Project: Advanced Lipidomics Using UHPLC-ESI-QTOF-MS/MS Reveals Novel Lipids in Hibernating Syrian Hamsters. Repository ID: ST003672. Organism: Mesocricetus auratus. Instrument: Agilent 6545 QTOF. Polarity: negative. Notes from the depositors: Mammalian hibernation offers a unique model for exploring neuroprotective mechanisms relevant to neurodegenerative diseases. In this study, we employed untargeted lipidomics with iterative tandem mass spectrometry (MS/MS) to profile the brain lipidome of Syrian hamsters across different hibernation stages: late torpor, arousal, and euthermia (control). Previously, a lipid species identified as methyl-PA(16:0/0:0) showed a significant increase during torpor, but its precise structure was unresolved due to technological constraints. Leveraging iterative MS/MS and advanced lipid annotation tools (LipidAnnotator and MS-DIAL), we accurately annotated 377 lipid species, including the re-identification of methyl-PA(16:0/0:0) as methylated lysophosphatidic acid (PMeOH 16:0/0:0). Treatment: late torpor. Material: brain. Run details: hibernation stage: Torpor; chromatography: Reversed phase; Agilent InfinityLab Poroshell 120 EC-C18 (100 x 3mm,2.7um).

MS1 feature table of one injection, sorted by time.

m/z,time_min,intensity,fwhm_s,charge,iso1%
501.271,12.27,7.1e2,4,-,-
954.721,12.28,3.9e3,3,1,56
964.772,12.28,3.9e3,3,1,76
902.686,12.28,2.2e3,6,-,-
410.407,12.28,2.1e3,33,-,-
938.756,12.28,1.8e3,2,1,64
984.688,12.28,1.4e3,4,-,-
670.574,12.28,1.3e3,4,-,-
758.639,12.28,1.0e3,4,-,-
626.359,12.29,3.6e3,4,1,44
741.603,12.29,2.1e3,4,1,59
990.787,12.29,2.0e3,3,1,52
1036.724,12.29,1.5e3,2,1,66
899.683,12.29,1.1e3,3,-,-
782.685,12.29,9.5e2,3,-,-
785.659,12.29,7.9e2,2,-,-
255.195,12.29,7.5e2,4,-,-
695.582,12.30,2.5e3,4,-,-
648.629,12.30,1.8e3,3,-,-
754.568,12.30,1.0e3,89,-,-
691.543,12.31,2.1e3,4,1,44
884.718,12.31,1.7e3,3,1,63
658.589,12.31,1.5e3,3,-,-
759.613,12.31,1.3e3,7,-,-
736.607,12.31,1.3e3,3,-,-
1495.959,12.31,8.9e2,5,1,96
755.651,12.32,1.8e3,5,1,62
529.273,12.32,1.3e3,148,-,-
446.965,12.32,9.4e2,8,-,-
1521.975,12.32,7.3e2,4,-,-
806.645,12.32,7.1e2,3,-,-
513.991,12.32,7.0e2,4,-,-
774.622,12.32,2.6e3,3,-,-
660.629,12.32,1.1e3,3,-,-
625.570,12.32,8.2e2,18,-,-
721.599,12.32,7.8e2,5,-,-
217.002,12.33,3.7e3,55,-,-
702.613,12.33,2.8e3,4,1,51
666.637,12.33,1.8e3,4,-,-
652.607,12.33,1.8e3,16,-,-
734.664,12.33,1.7e3,4,-,-
1032.798,12.33,1.1e3,2,-,-
194.080,12.33,8.2e2,6,-,-
807.668,12.33,7.4e2,5,-,-
729.634,12.34,4.0e3,4,1,49
664.623,12.34,3.3e3,3,1,56
748.606,12.34,3.3e3,3,1,50
780.635,12.34,2.7e3,4,1,36
727.619,12.34,2.5e3,3,1,67
779.634,12.34,2.3e3,7,-,-
700.601,12.34,2.0e3,3,1,68
634.614,12.34,1.6e3,3,1,47
902.727,12.35,2.0e3,3,1,61
171.065,12.35,1.8e3,56,-,-
1471.961,12.35,1.6e3,4,1,88
732.626,12.35,1.5e3,4,1,59
759.642,12.35,1.5e3,6,1,56
1493.944,12.35,1.1e3,2,1,77
119.946,12.35,8.1e2,3,-,-
340.329,12.35,6.6e2,6,-,-
878.684,12.36,2.2e3,4,1,52
482.298,12.36,2.0e3,56,1,52
948.626,12.36,1.8e3,3,1,51
1008.799,12.36,1.6e3,3,-,-
905.703,12.36,1.4e3,3,1,52
984.729,12.36,7.8e2,2,-,-
127.054,12.36,7.6e2,20,-,-
890.687,12.37,3.1e3,3,-,-
866.623,12.37,3.0e3,4,1,52
914.729,12.37,2.2e3,3,1,60
892.638,12.37,1.8e3,4,1,46
917.703,12.37,1.7e3,3,1,59
758.608,12.37,1.6e3,4,-,-
621.581,12.37,1.5e3,13,-,-
1497.976,12.37,1.2e3,5,1,89
974.641,12.37,1.2e3,3,1,50
996.732,12.37,1.1e3,2,-,-
814.632,12.37,1.0e3,3,-,-
1030.627,12.37,9.0e2,3,-,-
845.672,12.37,8.8e2,2,-,-
875.718,12.37,1.8e3,5,1,74
1421.946,12.37,1.2e3,3,1,83
461.334,12.37,7.2e2,7,-,-
1519.960,12.38,8.8e2,2,1,93
186.112,12.38,7.8e2,12,-,-
605.039,12.38,7.5e2,5,-,-
1443.928,12.38,7.4e2,2,-,-
639.556,12.39,2.3e3,3,1,56
1016.803,12.39,1.0e3,5,1,74
1042.818,12.39,9.0e2,4,-,-
667.543,12.40,3.9e3,4,1,41
1447.962,12.40,1.5e3,3,1,91
443.257,12.40,1.2e3,77,-,-
1469.945,12.40,9.3e2,2,-,-
720.594,12.40,7.6e2,16,-,-
641.528,12.41,1.8e3,4,1,55
309.279,12.42,1.5e3,5,-,-
1473.975,12.42,1.1e3,10,-,-
889.698,12.42,1.0e3,66,-,-
737.682,12.42,7.0e2,3,-,-
659.537,12.42,4.5e3,3,1,46
772.655,12.42,9.6e2,5,-,-
582.369,12.42,8.8e2,41,-,-
866.588,12.42,7.5e2,13,-,-
446.977,12.42,7.3e2,6,-,-
796.702,12.43,1.3e3,4,1,57
799.678,12.43,9.6e2,4,-,-
418.325,12.43,8.3e2,5,-,-
446.963,12.43,8.1e2,14,-,-
898.734,12.43,7.7e2,2,-,-
199.097,12.43,6.9e2,5,-,-
501.270,12.43,6.9e2,38,-,-
471.280,12.44,1.3e3,39,-,-
505.498,12.44,7.5e2,3,-,-
331.035,12.45,9.7e2,73,-,-
723.667,12.45,7.6e2,4,-,-
1523.989,12.45,7.3e2,6,1,127
766.692,12.46,2.1e3,4,1,46
692.655,12.46,1.5e3,4,1,47
769.667,12.46,1.0e3,5,-,-
672.605,12.46,8.9e2,3,-,-
1080.819,12.46,6.9e2,4,-,-
699.625,12.47,2.0e3,3,1,38
1474.980,12.47,1.0e3,7,-,-
666.639,12.47,4.4e3,3,1,57
992.804,12.47,4.4e3,3,1,62
966.788,12.47,2.5e3,3,1,70
737.638,12.47,1.8e3,3,-,-
742.649,12.47,8.1e2,8,-,-
668.621,12.47,7.8e2,7,-,-
669.618,12.47,7.3e2,11,-,-
1495.959,12.47,7.3e2,6,1,106
856.724,12.48,3.5e3,3,1,50
746.640,12.48,2.5e3,4,1,47
770.684,12.48,1.2e3,6,1,64
694.481,12.48,1.0e3,47,-,-
678.640,12.48,9.3e2,3,-,-
1018.819,12.48,8.5e2,4,1,68
795.659,12.48,7.9e2,6,-,-
594.553,12.48,7.4e2,8,-,-
919.720,12.48,6.9e2,2,-,-
239.127,12.48,6.7e2,9,-,-
648.629,12.49,2.4e3,3,1,40
743.651,12.49,2.0e3,4,1,52
773.660,12.49,2.0e3,4,1,61
885.702,12.49,1.4e3,3,1,64
824.658,12.49,1.0e3,5,-,-
892.699,12.49,9.5e2,3,-,-
680.653,12.49,9.1e2,3,-,-
916.744,12.49,8.6e2,2,-,-
808.611,12.49,8.4e2,3,-,-
110.991,12.49,7.5e2,11,-,-
591.020,12.49,7.4e2,4,-,-
741.636,12.49,7.4e2,5,-,-
139.005,12.49,7.2e2,22,-,-
809.611,12.49,7.1e2,3,-,-
404.970,12.49,6.5e2,13,-,-
1499.991,12.50,1.4e3,6,1,110
716.629,12.50,1.2e3,4,-,-
798.638,12.50,1.2e3,4,1,65
1521.975,12.50,1.1e3,3,1,105
862.662,12.50,9.1e2,3,-,-
835.641,12.50,8.9e2,4,-,-
859.687,12.51,2.6e3,3,1,62
877.671,12.51,1.2e3,3,1,80
828.648,12.51,8.8e2,4,-,-
714.623,12.51,8.0e2,5,-,-
910.652,12.51,7.5e2,9,-,-
389.275,12.53,2.1e3,2,-,-
635.597,12.53,1.0e3,8,1,54
796.566,12.53,7.3e2,36,-,-
1449.977,12.54,2.2e3,4,1,77
1471.960,12.54,1.4e3,3,1,98
743.620,12.54,1.3e3,5,1,69
705.602,12.54,9.3e2,5,1,56
522.275,12.54,6.9e2,8,-,-
1024.040,12.56,2.4e3,358,-,-
1475.992,12.56,2.0e3,4,1,74
1497.974,12.56,1.3e3,3,1,80
456.280,12.57,1.1e3,60,-,-
583.545,12.57,9.9e2,3,-,-
383.174,12.57,7.2e2,13,-,-
1421.945,12.57,7.3e2,2,1,77
540.981,12.57,6.9e2,8,-,-
157.086,12.57,6.6e2,29,-,-
697.600,12.58,1.1e3,4,-,-
1399.963,12.58,1.1e3,4,1,101
199.096,12.58,8.2e2,79,-,-
263.011,12.58,8.1e2,47,-,-
723.613,12.59,2.7e3,4,1,45
457.275,12.59,1.6e3,50,-,-
1425.978,12.59,1.5e3,4,1,91
1447.959,12.59,1.0e3,3,1,78
749.630,12.59,8.4e2,3,-,-
186.112,12.59,7.1e2,16,-,-
607.564,12.61,1.2e3,21,-,-
780.707,12.62,3.2e3,4,1,61
713.640,12.62,2.9e3,3,1,56
756.662,12.62,1.3e3,5,-,-
764.637,12.62,1.1e3,2,1,58
221.153,12.62,1.0e3,27,-,-
784.695,12.62,8.9e2,6,-,-
688.619,12.62,8.1e2,4,-,-
608.568,12.62,7.8e2,7,-,-
139.022,12.62,7.7e2,30,-,-
494.339,12.62,7.3e2,65,-,-
684.589,12.62,6.5e2,11,-,-
807.670,12.62,2.3e3,10,1,76
686.620,12.62,1.3e3,4,-,-
783.683,12.62,1.1e3,6,-,-
687.624,12.62,1.1e3,2,-,-
1451.992,12.62,9.2e2,4,1,112
852.999,12.62,6.7e2,11,-,-
288.995,12.62,6.5e2,16,-,-
757.666,12.63,3.0e3,5,1,49
730.645,12.63,2.2e3,5,1,52
680.654,12.63,1.6e3,3,1,53
787.676,12.63,1.2e3,4,1,43
728.633,12.63,1.1e3,4,-,-
552.029,12.63,6.7e2,12,-,-
692.655,12.64,1.2e3,5,1,62
253.216,12.64,1.2e3,75,-,-
433.317,12.64,1.1e3,43,-,-
812.653,12.64,9.1e2,3,-,-
722.666,12.65,3.5e3,4,1,64
725.641,12.65,1.3e3,4,-,-
760.657,12.65,1.2e3,4,1,64
523.330,12.65,7.1e2,67,-,-
1502.008,12.66,7.5e2,4,1,86
582.388,12.66,7.1e2,15,-,-
169.086,12.67,8.0e2,97,-,-
389.289,12.67,1.0e3,116,-,-
194.081,12.67,7.8e2,27,-,-
259.998,12.67,7.5e2,34,-,-
1020.835,12.68,1.7e3,3,1,73
340.329,12.68,7.2e2,31,-,-
137.024,12.68,6.7e2,4,-,-
240.968,12.69,1.7e3,93,-,-
325.149,12.69,1.1e3,48,-,-
139.005,12.69,6.5e2,14,-,-
669.558,12.70,2.2e3,4,1,37
994.820,12.70,2.0e3,3,1,49
821.686,12.70,1.8e3,16,1,64
695.574,12.70,1.3e3,5,1,50
341.198,12.70,9.3e2,34,-,-
746.976,12.70,7.5e2,6,-,-
399.022,12.72,1.2e3,285,-,-
734.961,12.72,7.6e2,3,-,-
1478.010,12.72,1.6e3,4,1,80
713.585,12.72,1.6e3,3,1,44
745.634,12.72,7.9e2,4,-,-
504.999,12.72,7.1e2,29,-,-
763.645,12.73,2.0e3,3,1,50
687.569,12.73,1.3e3,3,-,-
649.613,12.73,8.7e2,15,-,-
900.945,12.73,8.1e2,29,-,-
199.006,12.73,7.7e2,12,-,-
382.376,12.73,6.5e2,14,-,-
1499.992,12.74,8.8e2,4,1,102
110.991,12.74,7.0e2,6,-,-
790.630,12.75,7.4e2,66,-,-
795.725,12.76,7.6e2,3,-,-
510.350,12.76,6.6e2,70,-,-
1427.993,12.77,2.1e3,4,1,88
719.589,12.77,2.0e3,91,-,-
1449.977,12.77,1.3e3,4,1,97
770.682,12.77,8.1e2,8,-,-
180.015,12.77,8.1e2,40,-,-
195.024,12.77,6.8e2,28,-,-
724.681,12.78,4.3e3,5,1,57
753.566,12.78,1.7e3,92,-,-
801.692,12.78,1.6e3,4,1,61
794.723,12.78,1.2e3,5,-,-
798.716,12.78,1.2e3,5,1,53
744.661,12.78,1.1e3,5,-,-
1454.009,12.79,1.7e3,4,1,87
774.673,12.79,1.7e3,5,-,-
771.682,12.79,1.3e3,7,-,-
713.639,12.79,7.4e2,9,-,-
138.019,12.79,6.6e2,24,-,-
694.671,12.80,1.9e3,5,1,68
1475.992,12.80,1.3e3,4,1,87
708.684,12.81,6.9e2,6,-,-
552.031,12.81,6.8e2,5,-,-
736.681,12.82,3.3e3,4,1,48
739.655,12.82,1.2e3,4,-,-
772.685,12.82,7.6e2,5,-,-
145.049,12.82,7.3e2,3,-,-
458.276,12.82,6.7e2,8,-,-
566.991,12.82,6.5e2,5,-,-
828.979,12.83,7.6e2,20,-,-
305.056,12.84,8.2e2,3,-,-
157.122,12.85,1.3e3,29,-,-
707.618,12.85,7.4e2,3,-,-
731.006,12.85,7.0e2,16,-,-
313.236,12.86,6.5e2,31,-,-
118.969,12.87,1.5e3,66,-,-
936.998,12.87,6.8e2,11,-,-
110.974,12.88,7.0e2,13,-,-
127.075,12.88,6.7e2,16,-,-
1060.874,12.89,8.1e2,8,1,83
120.923,12.89,6.9e2,10,-,-
755.566,12.90,7.5e2,16,-,-
1034.859,12.91,1.6e3,7,1,67
725.630,12.91,1.2e3,6,1,51
818.953,12.91,8.8e2,67,-,-
221.153,12.91,8.2e2,11,-,-
383.351,12.91,6.6e2,16,-,-
751.644,12.92,1.1e3,5,1,64
811.715,12.92,9.7e2,4,1,67
784.693,12.92,6.7e2,5,-,-
835.701,12.93,1.3e3,16,-,-
299.004,12.93,7.6e2,4,-,-
808.738,12.94,2.1e3,5,1,60
299.258,12.94,1.2e3,53,-,-
1008.843,12.94,1.0e3,8,1,80
898.963,12.94,9.8e2,55,-,-
788.965,12.94,6.8e2,10,-,-
1022.849,12.94,6.7e2,2,-,-
741.672,12.95,2.0e3,5,1,49
501.241,12.95,1.1e3,247,-,-
714.651,12.95,9.6e2,4,1,66
720.685,12.95,8.3e2,4,-,-
305.055,12.95,7.7e2,3,-,-
788.689,12.95,7.4e2,4,-,-
836.702,12.96,1.3e3,8,1,48
471.001,12.96,7.5e2,28,-,-
783.684,12.96,6.6e2,5,-,-
785.698,12.97,2.9e3,6,1,49
758.677,12.97,2.0e3,6,1,52
722.700,12.97,9.6e2,7,1,70
940.955,12.97,7.3e2,3,-,-
708.685,12.97,9.2e2,3,-,-
750.697,12.98,1.2e3,6,1,55
446.964,12.98,8.8e2,35,-,-
364.977,12.98,7.4e2,7,-,-
1456.026,12.99,1.9e3,4,1,96
1478.008,12.99,1.4e3,3,1,105
834.754,12.99,9.2e2,2,-,-
255.195,12.99,7.1e2,8,-,-
421.202,13.00,1.4e3,349,-,-
876.812,13.00,1.1e3,5,1,86
860.770,13.01,1.3e3,4,1,55
863.735,13.01,6.5e2,9,1,67
567.003,13.02,7.8e2,25,-,-
223.081,13.02,7.4e2,58,-,-
721.634,13.02,1.7e3,5,1,62
1062.017,13.02,1.4e3,296,-,-
483.301,13.02,8.4e2,2,-,-
810.582,13.02,7.4e2,77,-,-
747.649,13.03,9.5e2,5,1,75
849.718,13.03,7.3e2,26,-,-
412.277,13.04,7.2e2,59,-,-
186.113,13.06,7.0e2,20,-,-
483.306,13.07,7.7e2,11,-,-
677.644,13.07,6.5e2,5,-,-
521.529,13.09,4.0e3,8,1,45
836.770,13.09,7.6e2,5,-,-
822.754,13.09,6.9e2,7,-,-
739.645,13.10,1.5e3,6,1,63
765.660,13.10,1.1e3,6,1,70
864.800,13.10,7.6e2,8,1,65
470.300,13.11,1.1e3,10,-,-
729.674,13.11,1.0e3,4,1,58
802.703,13.12,6.9e2,2,-,-
442.036,13.12,6.8e2,26,-,-
755.689,13.12,9.4e2,7,-,-
381.232,13.12,8.3e2,37,-,-
752.712,13.13,4.2e3,5,1,58
736.716,13.13,6.7e2,4,-,-
796.738,13.14,4.2e3,5,1,51
799.713,13.14,1.3e3,5,1,61
772.693,13.14,1.0e3,5,-,-
731.005,13.14,7.1e2,9,-,-
832.933,13.14,6.7e2,37,-,-
728.667,13.14,6.6e2,4,-,-
266.149,13.15,8.2e2,12,-,-
764.712,13.16,1.8e3,6,1,68
704.987,13.16,7.5e2,32,-,-
767.687,13.16,7.2e2,4,-,-
567.018,13.16,6.6e2,2,-,-
842.960,13.16,6.5e2,27,-,-
446.968,13.16,7.5e2,5,-,-
715.973,13.16,6.8e2,26,-,-
1088.906,13.17,1.9e3,5,1,80
552.028,13.17,7.0e2,8,-,-
397.225,13.18,9.4e2,15,-,-
305.056,13.18,8.7e2,8,-,-
513.020,13.18,6.5e2,15,-,-
113.022,13.19,1.7e3,137,-,-
1037.878,13.19,1.2e3,5,-,-
101.060,13.20,1.0e3,253,-,-
786.992,13.20,7.0e2,34,-,-
482.314,13.21,1.2e3,4,-,-
470.301,13.21,8.7e2,5,-,-
566.027,13.21,7.6e2,39,-,-
298.246,13.21,6.8e2,10,-,-
877.797,13.22,1.7e3,5,-,-
1098.869,13.22,8.3e2,10,1,88
404.970,13.22,7.9e2,54,-,-
